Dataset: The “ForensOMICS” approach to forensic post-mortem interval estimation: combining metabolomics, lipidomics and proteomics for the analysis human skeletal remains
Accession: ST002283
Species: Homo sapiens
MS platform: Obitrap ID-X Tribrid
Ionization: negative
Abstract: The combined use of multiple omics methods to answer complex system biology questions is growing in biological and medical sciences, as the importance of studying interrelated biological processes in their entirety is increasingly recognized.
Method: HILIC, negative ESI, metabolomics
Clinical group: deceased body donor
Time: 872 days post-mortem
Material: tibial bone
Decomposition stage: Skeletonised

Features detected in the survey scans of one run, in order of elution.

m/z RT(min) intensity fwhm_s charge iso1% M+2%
799.592 11.00 7.4e4 60 - - -
874.610 11.01 1.8e5 98 - - -
808.693 11.06 5.8e4 5 1 47 45
818.722 11.07 1.0e5 5 1 56 -
482.331 11.07 1.0e5 86 - - -
694.670 11.07 7.9e4 5 1 42 -
622.854 11.08 4.7e4 76 - - -
861.727 11.11 4.5e4 7 1 63 -
844.736 11.12 2.0e5 5 1 62 -
834.708 11.12 9.8e4 6 1 60 44
724.680 11.14 4.9e4 4 1 31 -
856.560 11.14 4.5e4 30 - - -
870.752 11.16 7.4e4 5 1 58 27
956.647 11.19 8.3e4 101 - - -
797.591 11.20 3.5e5 79 - - -
865.586 11.20 1.4e5 100 - - -
936.697 11.24 6.1e4 39 - - -
946.613 11.24 4.5e4 14 1 54 -
954.649 11.26 1.6e5 109 - - -
875.611 11.27 9.2e4 27 - - -
944.621 11.27 6.5e4 55 - - -
484.328 11.27 5.3e4 59 - - -
957.645 11.27 4.6e4 46 - - -
824.617 11.29 5.4e4 77 - - -
820.737 11.30 6.7e4 6 1 73 -
863.742 11.33 1.8e5 6 1 61 17
872.768 11.37 1.9e5 6 1 64 21
798.592 11.37 1.8e5 78 - - -
955.649 11.37 1.3e5 108 - - -
862.739 11.37 9.0e4 6 - - -
896.653 11.38 4.5e4 31 - - -
483.326 11.39 1.2e5 86 - - -
822.611 11.39 1.4e5 63 - - -
466.301 11.40 4.7e4 30 - - -
791.605 11.41 1.1e5 108 - - -
979.758 11.43 5.7e4 31 - - -
836.723 11.51 1.6e5 5 1 61 40
872.768 11.55 1.1e5 5 1 45 -
838.615 11.66 9.5e4 127 - - -
979.758 11.68 6.0e4 18 - - -
729.580 11.75 4.6e4 5 1 55 -
874.783 11.77 1.2e5 6 1 59 25
864.755 11.77 8.1e4 5 1 81 44
826.586 11.78 1.2e5 21 - - -
1034.675 11.78 4.6e4 8 1 59 -
903.599 11.80 6.3e4 7 - - -
848.768 11.80 9.5e4 5 1 52 -
936.697 11.81 6.4e4 21 - - -
977.758 11.82 1.1e5 20 1 74 -
1091.844 11.82 5.0e4 17 - - -
952.830 11.82 4.7e4 6 1 55 -
852.603 11.85 5.2e4 18 - - -
871.631 11.85 5.1e4 22 - - -
1005.806 11.86 1.2e5 9 1 74 -
895.579 11.86 4.7e4 34 - - -
1008.827 11.92 1.2e5 11 1 51 -
1007.823 11.96 1.8e5 11 - - -
874.783 11.98 6.6e4 7 1 73 -
827.584 12.07 1.1e5 22 - - -
833.652 12.09 1.4e5 109 1 64 -
912.678 12.11 8.3e4 20 - - -
828.585 12.12 6.3e4 19 - - -
936.696 12.12 5.7e4 20 - - -
847.667 12.16 7.1e4 68 - - -
1049.797 12.19 4.5e4 18 1 89 -
1091.844 12.20 4.9e4 19 1 87 -
837.615 12.21 2.4e5 131 - - -
946.648 12.21 8.5e4 18 - - -
903.599 12.21 6.5e4 18 1 61 34
980.760 12.21 5.6e4 19 - - -
1086.745 12.21 4.6e4 18 - - -
894.650 12.22 1.2e5 20 - - -
945.820 12.22 9.2e4 7 - - -
1000.795 12.23 6.7e4 6 1 56 -
1007.824 12.25 3.1e5 8 1 64 25
954.845 12.25 1.8e5 6 1 74 26
944.817 12.25 1.0e5 7 - - -
946.820 12.25 6.4e4 7 1 42 -
892.786 12.25 4.6e4 6 1 86 62
971.836 12.25 4.5e4 6 1 55 -
902.815 12.26 8.6e4 6 1 61 -
918.802 12.26 8.1e4 6 1 67 49
997.795 12.26 7.6e4 8 1 85 73
698.793 12.26 5.2e4 71 - - -
977.758 12.27 1.1e5 21 1 81 -
411.268 12.27 5.5e4 55 1 29 -
937.700 12.27 4.4e4 21 - - -
928.830 12.28 1.1e5 12 1 75 26
439.282 12.28 1.0e5 29 - - -
987.693 12.28 5.6e4 19 - - -
560.347 12.35 7.1e4 89 1 30 -
848.669 12.35 4.5e4 47 1 37 -
902.815 12.46 4.7e4 6 1 71 -
880.662 12.51 2.3e5 112 - - -
980.675 12.51 9.5e4 36 - - -
937.699 12.56 4.7e4 21 1 60 -
938.628 12.59 1.1e5 78 1 61 -
559.344 12.60 1.9e5 26 - - -
517.298 12.60 8.1e4 51 - - -
726.385 12.60 5.1e4 31 - - -
946.832 12.63 1.5e5 7 - - -
956.861 12.64 2.7e5 6 1 68 30
937.626 12.65 1.3e5 123 - - -
981.674 12.65 5.1e4 34 - - -
831.653 12.65 4.8e4 22 - - -
896.653 12.66 4.4e4 16 - - -
870.631 12.67 1.5e5 22 - - -
947.836 12.67 9.6e4 11 1 69 -
1091.844 12.67 7.9e4 21 - - -
766.780 12.67 5.6e4 8 - - -
441.279 12.67 4.8e4 23 - - -
1085.908 12.68 6.4e4 4 1 77 36
923.709 12.68 5.9e4 26 - - -
1093.844 12.68 4.6e4 15 - - -
481.329 12.69 2.8e5 26 - - -
930.846 12.69 1.8e5 6 1 75 23
920.817 12.69 1.1e5 5 1 68 51
978.760 12.69 1.1e5 22 - - -
1050.800 12.69 4.7e4 21 - - -
894.650 12.70 1.0e5 25 1 89 -
987.693 12.70 8.2e4 12 1 64 -
909.678 12.73 2.3e5 21 1 71 71
945.646 12.73 1.3e5 21 1 68 38
871.631 12.73 7.2e4 22 1 45 -
936.697 12.73 6.7e4 21 - - -
1192.924 12.73 4.9e4 21 - - -
977.757 12.74 1.5e5 22 - - -
1092.846 12.74 6.4e4 19 - - -
1049.797 12.74 5.1e4 20 - - -
979.758 12.75 8.4e4 21 1 63 -
925.798 12.77 4.5e4 13 - - -
409.289 12.78 6.5e4 25 - - -
999.834 12.80 4.6e4 4 1 61 -
1053.881 12.81 1.1e5 5 1 65 24
881.662 12.81 8.2e4 54 - - -
930.846 12.92 8.7e4 6 1 77 32
945.645 13.02 8.4e4 12 1 78 -
945.787 13.03 5.3e4 5 1 54 -
530.368 13.04 6.3e4 28 1 40 -
867.631 13.05 3.0e5 12 1 80 68
894.650 13.05 7.9e4 13 - - -
648.368 13.05 6.7e4 28 - - -
896.653 13.05 4.5e4 5 - - -
508.348 13.08 1.2e5 28 - - -
895.653 13.09 8.1e4 11 - - -
1093.844 13.09 5.3e4 25 - - -
441.279 13.09 4.6e4 27 - - -
831.561 13.10 5.8e4 18 - - -
641.374 13.12 6.8e4 29 - - -
509.350 13.12 4.5e4 28 - - -
483.326 13.13 1.2e5 26 - - -
979.672 13.13 1.1e5 30 - - -
873.608 13.13 7.8e4 19 1 56 -
560.347 13.13 6.6e4 29 - - -
683.421 13.13 6.4e4 28 1 69 -
988.695 13.13 5.9e4 26 - - -
439.282 13.14 1.1e5 28 - - -
979.758 13.14 9.8e4 26 - - -
948.848 13.14 9.2e4 6 1 81 50
754.547 13.14 6.2e4 25 1 77 47
958.877 13.14 1.6e5 5 1 74 25
481.329 13.16 2.8e5 28 1 35 -
978.760 13.16 1.2e5 27 - - -
796.594 13.17 7.4e4 27 - - -
937.699 13.17 6.7e4 21 - - -
1050.799 13.17 5.9e4 25 - - -
980.760 13.19 5.4e4 26 - - -
911.677 13.21 1.7e5 26 - - -
1051.797 13.21 5.1e4 25 - - -
825.584 13.21 4.7e4 27 - - -
910.680 13.24 1.9e5 26 - - -
912.678 13.24 9.9e4 26 - - -
1091.844 13.24 7.2e4 26 1 88 -
409.289 13.24 6.4e4 27 - - -
411.268 13.27 5.4e4 28 - - -
909.678 13.28 2.4e5 26 - - -
753.545 13.28 8.9e4 27 - - -
1049.797 13.28 6.4e4 24 - - -
999.834 13.33 5.9e4 5 1 78 37
987.693 13.36 8.4e4 23 - - -
958.876 13.36 8.3e4 5 1 65 29
797.591 13.36 7.5e4 26 - - -
948.848 13.36 5.0e4 5 1 81 62
977.757 13.38 1.4e5 26 - - -
795.592 13.38 1.3e5 27 - - -
936.697 13.39 8.1e4 24 - - -
913.678 13.39 5.2e4 25 - - -
1109.853 13.39 4.7e4 8 - - -
909.678 13.61 2.4e5 15 - - -
936.696 13.61 7.1e4 15 - - -
911.677 13.62 1.7e5 12 1 52 -
937.699 13.68 5.2e4 12 - - -
913.678 13.68 4.9e4 15 - - -
684.338 13.68 4.5e4 14 - - -
910.680 13.69 2.0e5 13 - - -
987.693 13.69 7.0e4 14 1 80 -
1109.854 13.88 4.8e4 65 1 77 -
977.757 13.89 2.0e5 50 - - -
980.759 13.89 7.9e4 49 - - -
979.758 13.93 1.3e5 48 - - -
989.790 13.95 9.4e4 83 - - -
1077.834 13.95 6.0e4 33 1 89 -
1121.885 13.97 4.6e4 50 - - -
988.789 13.98 1.8e5 83 - - -
987.786 14.13 2.4e5 83 - - -
1120.884 14.14 7.6e4 67 - - -
978.760 14.19 1.3e5 51 - - -
1111.855 14.20 4.7e4 42 - - -
1119.880 14.58 8.6e4 68 - - -
